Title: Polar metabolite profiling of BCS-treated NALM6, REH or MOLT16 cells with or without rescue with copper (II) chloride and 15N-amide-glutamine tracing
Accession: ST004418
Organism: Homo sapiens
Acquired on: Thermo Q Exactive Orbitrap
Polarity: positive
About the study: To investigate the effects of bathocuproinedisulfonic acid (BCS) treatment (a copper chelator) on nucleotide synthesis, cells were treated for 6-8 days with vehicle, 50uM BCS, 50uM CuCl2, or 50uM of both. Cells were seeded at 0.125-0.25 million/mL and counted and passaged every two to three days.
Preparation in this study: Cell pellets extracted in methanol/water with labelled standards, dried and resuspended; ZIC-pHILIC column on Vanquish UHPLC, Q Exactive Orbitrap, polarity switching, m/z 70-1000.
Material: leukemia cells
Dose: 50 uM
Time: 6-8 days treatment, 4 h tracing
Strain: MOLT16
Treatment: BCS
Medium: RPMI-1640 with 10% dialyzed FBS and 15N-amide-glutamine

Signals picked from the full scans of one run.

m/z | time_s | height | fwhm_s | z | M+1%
197.104 | 453 | 4.0e5 | 13 | - | -
195.088 | 453 | 4.0e5 | 7 | - | -
142.061 | 453 | 3.7e5 | 12 | - | -
139.087 | 453 | 3.7e5 | 7 | - | -
185.104 | 453 | 3.7e5 | 10 | - | -
164.093 | 453 | 3.7e5 | 15 | - | -
233.113 | 453 | 3.7e5 | 12 | - | -
215.103 | 453 | 3.6e5 | 7 | - | -
116.082 | 453 | 3.5e5 | 10 | - | -
173.082 | 453 | 3.5e5 | 13 | - | -
205.108 | 453 | 3.4e5 | 12 | - | -
147.077 | 453 | 3.3e5 | 12 | - | -
186.088 | 453 | 3.3e5 | 15 | - | -
156.113 | 453 | 3.1e5 | 7 | - | -
223.119 | 453 | 3.1e5 | 10 | - | -
232.119 | 453 | 2.9e5 | 9 | - | -
144.113 | 453 | 2.8e5 | 12 | - | -
180.088 | 453 | 2.6e5 | 13 | - | -
157.097 | 453 | 2.6e5 | 28 | - | -
189.114 | 453 | 2.5e5 | 12 | - | -
144.096 | 453 | 2.4e5 | 13 | - | -
244.092 | 453 | 2.3e5 | 81 | - | -
155.034 | 453 | 2.3e5 | 26 | - | -
188.093 | 453 | 2.3e5 | 18 | - | -
242.113 | 453 | 2.2e5 | 9 | - | -
128.071 | 453 | 2.2e5 | 125 | - | -
429.096 | 453 | 2.1e5 | 15 | - | -
229.154 | 453 | 1.9e5 | 13 | - | -
118.065 | 453 | 1.8e5 | 18 | - | -
113.023 | 453 | 1.6e5 | 31 | - | -
260.087 | 453 | 1.5e5 | 9 | - | -
152.101 | 453 | 1.4e5 | 19 | - | -
457.303 | 453 | 1.3e5 | 16 | - | -
127.076 | 454 | 7.6e5 | 16 | - | -
173.045 | 454 | 2.1e5 | 29 | - | -
263.064 | 454 | 1.8e5 | 10 | - | -
221.085 | 454 | 1.6e5 | 20 | - | -
389.118 | 454 | 1.6e5 | 31 | - | -
185.045 | 454 | 1.4e5 | 15 | - | -
327.007 | 454 | 1.2e5 | 7 | - | -
251.185 | 454 | 1.2e5 | 19 | - | -
247.070 | 456 | 1.7e5 | 13 | - | -
451.119 | 456 | 1.3e5 | 15 | - | -
428.092 | 457 | 1.0e6 | 18 | - | -
197.045 | 457 | 5.5e5 | 20 | - | -
153.066 | 457 | 5.0e5 | 21 | - | -
150.076 | 457 | 3.8e5 | 23 | - | -
124.082 | 457 | 3.2e5 | 10 | - | -
212.165 | 457 | 1.6e5 | 28 | - | -
143.034 | 457 | 1.4e5 | 31 | - | -
221.098 | 457 | 1.4e5 | 13 | - | -
348.102 | 457 | 1.2e5 | 13 | - | -
452.075 | 457 | 1.1e5 | 9 | - | -
227.055 | 459 | 6.7e5 | 22 | - | -
262.091 | 459 | 6.7e5 | 28 | - | -
367.048 | 459 | 3.1e5 | 25 | - | -
279.070 | 459 | 2.3e5 | 28 | - | -
390.102 | 459 | 2.0e5 | 53 | - | -
234.077 | 459 | 1.9e5 | 40 | - | -
144.029 | 459 | 1.9e5 | 32 | - | -
399.145 | 459 | 1.8e5 | 12 | - | -
203.056 | 459 | 1.2e5 | 7 | - | -
275.074 | 459 | 1.2e5 | 23 | - | -
204.070 | 459 | 1.2e5 | 18 | - | -
329.004 | 459 | 1.1e5 | 37 | - | -
201.051 | 460 | 1.1e6 | 16 | - | -
292.102 | 460 | 9.9e5 | 29 | 1 | 13
261.060 | 460 | 3.4e5 | 38 | - | -
124.082 | 460 | 2.6e5 | 21 | - | -
302.086 | 460 | 2.4e5 | 25 | - | -
301.031 | 460 | 2.0e5 | 25 | - | -
136.112 | 460 | 1.8e5 | 54 | - | -
444.378 | 460 | 1.7e5 | 32 | - | -
194.118 | 460 | 1.4e5 | 37 | - | -
218.085 | 460 | 1.2e5 | 15 | - | -
366.138 | 460 | 1.2e5 | 10 | - | -
788.610 | 460 | 1.1e5 | 15 | - | -
164.056 | 462 | 6.5e5 | 38 | - | -
209.045 | 462 | 2.9e5 | 34 | - | -
322.102 | 462 | 1.8e5 | 54 | - | -
580.068 | 462 | 1.8e5 | 16 | - | -
170.045 | 462 | 1.6e5 | 57 | - | -
680.474 | 462 | 1.3e5 | 12 | - | -
160.024 | 462 | 1.2e5 | 26 | - | -
147.092 | 462 | 1.1e5 | 35 | - | -
259.103 | 462 | 9.9e4 | 7 | - | -
224.059 | 463 | 2.8e5 | 16 | - | -
285.093 | 463 | 1.5e5 | 67 | - | -
227.184 | 463 | 1.2e5 | 45 | - | -
455.089 | 463 | 1.2e5 | 10 | - | -
164.082 | 465 | 2.2e5 | 78 | - | -
320.107 | 465 | 1.2e5 | 13 | - | -
146.118 | 466 | 8.9e5 | 16 | - | -
145.100 | 466 | 8.3e5 | 9 | - | -
220.119 | 466 | 1.4e5 | 15 | - | -
128.144 | 466 | 1.3e5 | 15 | - | -
157.033 | 466 | 1.3e5 | 16 | - | -
147.077 | 466 | 1.2e5 | 9 | - | -
305.068 | 466 | 1.1e5 | 34 | - | -
408.113 | 466 | 1.1e5 | 15 | - | -
313.102 | 466 | 1.0e5 | 18 | - | -
393.289 | 466 | 1.0e5 | 12 | - | -
198.186 | 466 | 9.9e4 | 12 | - | -
225.072 | 468 | 8.2e5 | 37 | - | -
286.054 | 468 | 3.0e5 | 18 | - | -
160.133 | 468 | 2.9e5 | 19 | - | -
299.086 | 468 | 1.2e5 | 24 | - | -
138.076 | 468 | 1.1e5 | 16 | - | -
243.049 | 468 | 1.0e5 | 18 | - | -
175.043 | 468 | 1.0e5 | 15 | - | -
246.108 | 468 | 9.4e4 | 9 | - | -
162.040 | 469 | 4.8e5 | 38 | - | -
288.070 | 469 | 1.5e5 | 29 | - | -
194.085 | 469 | 1.2e5 | 31 | - | -
327.102 | 471 | 7.3e5 | 31 | - | -
318.078 | 471 | 4.8e5 | 21 | - | -
289.055 | 471 | 3.7e5 | 21 | - | -
400.097 | 471 | 3.4e5 | 12 | - | -
89.035 | 471 | 3.0e5 | 19 | - | -
242.066 | 471 | 2.4e5 | 41 | - | -
343.073 | 471 | 1.6e5 | 21 | - | -
194.066 | 471 | 1.3e5 | 9 | - | -
231.061 | 471 | 1.2e5 | 13 | - | -
761.582 | 471 | 1.1e5 | 22 | - | -
291.118 | 471 | 1.0e5 | 25 | - | -
430.090 | 472 | 7.5e5 | 56 | - | -
296.096 | 472 | 4.7e5 | 48 | - | -
260.076 | 472 | 4.6e5 | 57 | - | -
329.047 | 472 | 2.0e5 | 15 | - | -
426.124 | 472 | 1.9e5 | 24 | - | -
415.155 | 472 | 1.7e5 | 15 | - | -
543.158 | 472 | 1.4e5 | 29 | - | -
316.112 | 472 | 1.3e5 | 28 | - | -
568.085 | 472 | 1.3e5 | 25 | - | -
380.117 | 472 | 1.2e5 | 6 | - | -
257.027 | 472 | 1.2e5 | 6 | - | -
277.091 | 472 | 1.1e5 | 10 | - | -
319.112 | 474 | 2.9e5 | 22 | - | -
200.056 | 474 | 1.4e5 | 50 | - | -
185.104 | 474 | 1.3e5 | 10 | - | -
327.007 | 474 | 1.3e5 | 16 | - | -
150.128 | 474 | 1.0e5 | 32 | - | -
128.107 | 474 | 9.7e4 | 9 | - | -
229.082 | 475 | 9.7e5 | 19 | - | -
172.072 | 475 | 4.4e5 | 46 | - | -
246.001 | 475 | 3.4e5 | 37 | - | -
154.990 | 475 | 2.4e5 | 45 | - | -
200.184 | 475 | 1.5e5 | 50 | - | -
404.100 | 475 | 1.4e5 | 19 | - | -
663.068 | 475 | 1.2e5 | 10 | - | -
236.014 | 476 | 6.6e5 | 28 | - | -
135.067 | 476 | 2.0e5 | 91 | - | -
328.021 | 476 | 1.6e5 | 15 | - | -
204.050 | 476 | 1.2e5 | 24 | - | -
124.082 | 478 | 4.9e5 | 9 | - | -
97.064 | 478 | 1.5e5 | 7 | - | -
168.077 | 479 | 9.6e5 | 22 | - | -
236.076 | 479 | 7.1e5 | 19 | - | -
359.107 | 479 | 6.0e5 | 26 | - | -
188.056 | 479 | 1.9e5 | 28 | - | -
176.056 | 479 | 9.9e4 | 16 | - | -
147.029 | 481 | 7.0e5 | 37 | - | -
296.072 | 481 | 2.0e5 | 22 | - | -
205.082 | 481 | 2.0e5 | 22 | - | -
404.129 | 481 | 1.8e5 | 35 | - | -
343.112 | 481 | 1.2e5 | 13 | - | -
188.093 | 481 | 1.1e5 | 12 | - | -
468.070 | 481 | 1.1e5 | 9 | - | -
234.097 | 482 | 3.7e5 | 69 | - | -
367.016 | 482 | 3.4e5 | 12 | - | -
144.066 | 482 | 3.2e5 | 41 | - | -
171.040 | 482 | 2.7e5 | 44 | - | -
376.133 | 482 | 2.2e5 | 47 | - | -
348.091 | 482 | 2.2e5 | 24 | - | -
254.095 | 482 | 2.0e5 | 53 | - | -
206.066 | 482 | 1.8e5 | 37 | - | -
395.070 | 482 | 1.6e5 | 6 | - | -
143.045 | 482 | 1.4e5 | 16 | - | -
427.097 | 482 | 1.1e5 | 12 | - | -
335.107 | 482 | 1.0e5 | 15 | - | -
248.076 | 484 | 8.5e5 | 35 | - | -
162.076 | 484 | 7.2e5 | 38 | - | -
261.107 | 484 | 6.2e5 | 16 | - | -
448.119 | 484 | 4.1e5 | 9 | - | -
346.087 | 484 | 2.7e5 | 15 | - | -
373.024 | 484 | 1.4e5 | 9 | - | -
238.092 | 484 | 1.2e5 | 9 | - | -
212.165 | 484 | 1.1e5 | 19 | - | -
220.101 | 484 | 1.1e5 | 9 | - | -
195.088 | 484 | 9.2e4 | 10 | - | -
149.027 | 485 | 7.0e5 | 12 | - | -
417.113 | 485 | 5.2e5 | 16 | - | -
721.503 | 485 | 2.3e5 | 19 | - | -
172.134 | 485 | 1.5e5 | 50 | - | -
680.474 | 485 | 1.2e5 | 24 | - | -
232.093 | 485 | 1.2e5 | 24 | - | -
172.067 | 487 | 9.8e5 | 12 | - | -
124.082 | 487 | 6.1e5 | 16 | - | -
304.113 | 487 | 4.8e5 | 40 | - | -
112.040 | 487 | 3.8e5 | 48 | - | -
